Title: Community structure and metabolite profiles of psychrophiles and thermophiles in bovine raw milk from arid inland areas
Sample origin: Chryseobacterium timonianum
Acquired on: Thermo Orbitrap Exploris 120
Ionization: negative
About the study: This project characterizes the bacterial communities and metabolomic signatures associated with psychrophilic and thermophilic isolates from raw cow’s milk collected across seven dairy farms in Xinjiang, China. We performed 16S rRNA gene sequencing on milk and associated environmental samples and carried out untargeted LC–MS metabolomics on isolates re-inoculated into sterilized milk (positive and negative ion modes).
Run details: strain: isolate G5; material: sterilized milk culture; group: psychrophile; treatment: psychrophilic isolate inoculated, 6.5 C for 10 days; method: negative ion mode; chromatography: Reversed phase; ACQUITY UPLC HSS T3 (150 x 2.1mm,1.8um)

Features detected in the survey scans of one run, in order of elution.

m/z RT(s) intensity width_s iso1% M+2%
337.016 70 3.0e4 20 - -
214.988 70 2.5e4 3 - -
242.007 70 1.9e4 3 - -
225.017 71 1.8e5 3 6 -
353.065 71 1.3e4 3 - -
199.007 71 2.0e4 3 - -
154.948 72 5.3e4 59 - -
328.904 72 1.6e4 15 - -
126.031 72 1.2e4 2 - -
310.931 72 2.7e4 28 - -
352.858 72 1.7e4 31 - -
361.118 73 1.4e4 3 - -
269.028 73 4.3e4 38 - -
101.025 74 1.0e5 2 - -
300.091 75 2.1e4 4 - -
112.986 75 1.8e5 4 - -
391.068 75 1.2e4 4 - -
101.025 76 9.3e4 2 - -
242.944 76 4.2e4 39 - -
226.966 77 2.6e4 40 - -
313.931 77 2.6e4 37 - -
310.902 77 1.5e4 10 - -
466.974 77 1.5e4 13 - -
193.051 77 1.7e4 4 - -
200.986 78 2.3e4 11 - -
147.045 78 1.2e4 5 - -
130.059 78 2.1e4 4 - -
173.038 79 1.4e4 14 - -
227.093 79 1.3e4 5 - -
117.929 79 1.6e5 6 - -
196.910 79 6.9e4 103 - -
173.036 79 1.6e4 32 - -
101.025 81 1.0e5 8 - -
424.912 81 1.3e4 16 - -
117.929 81 1.5e5 1 - -
209.082 81 1.5e4 10 - -
182.046 82 9.0e4 7 - -
126.031 82 1.3e4 12 - -
392.883 82 1.3e4 22 - -
114.934 83 7.5e4 39 - -
192.067 83 1.8e4 4 - -
241.870 83 1.4e4 22 - -
170.018 83 1.2e4 34 - -
133.014 83 1.4e4 60 - -
128.035 83 3.9e4 2 - -
173.038 84 1.3e4 5 - -
145.051 84 6.3e4 24 - -
320.851 84 1.8e4 7 - -
140.986 84 1.6e4 70 - -
117.929 84 1.6e5 5 - -
197.910 84 1.6e4 40 - -
368.871 85 2.9e4 42 - -
194.915 86 4.4e4 55 - -
240.871 86 1.7e5 115 - -
100.934 87 2.5e4 16 - -
350.861 87 1.2e5 74 - -
116.036 87 2.1e4 36 - -
101.025 87 1.0e5 9 - -
122.025 88 4.4e4 26 - -
194.890 88 1.4e4 8 - -
194.918 88 4.1e4 27 - -
334.798 88 2.1e4 23 - -
236.871 88 6.7e4 105 - -
126.031 88 1.2e4 6 - -
194.894 89 3.7e4 104 - -
292.892 89 1.3e4 47 - -
194.921 89 1.4e4 63 - -
237.871 90 1.1e5 114 - -
117.929 90 1.7e5 4 - -
257.140 90 3.4e4 4 - -
112.986 90 9.4e4 5 - -
290.894 90 3.0e4 53 - -
286.912 91 4.6e4 44 - -
383.009 91 1.7e4 25 - -
318.848 92 3.5e4 72 - -
288.909 92 2.1e4 29 - -
143.916 92 8.8e4 25 - -
155.010 92 2.7e4 67 - -
428.838 92 2.1e4 37 - -
405.144 92 1.6e4 4 - -
398.986 93 2.3e4 31 - -
252.055 93 1.2e4 4 - -
117.929 94 1.6e5 4 - -
194.891 94 1.4e4 27 - -
294.831 94 2.1e4 66 - -
101.025 94 9.9e4 10 - -
336.899 94 1.5e4 25 - -
314.848 95 1.7e4 17 - -
193.911 95 1.7e4 53 - -
129.056 96 1.3e5 7 - -
340.796 96 3.8e4 79 - -
126.031 96 1.3e4 7 - -
102.934 96 1.5e4 21 - -
394.913 96 1.5e4 32 - -
112.986 97 8.7e4 4 - -
176.895 97 3.4e4 64 - -
111.020 97 5.9e4 16 - -
117.929 98 1.4e5 1 11 -
396.914 99 1.8e4 61 - -
217.854 99 1.3e4 14 - -
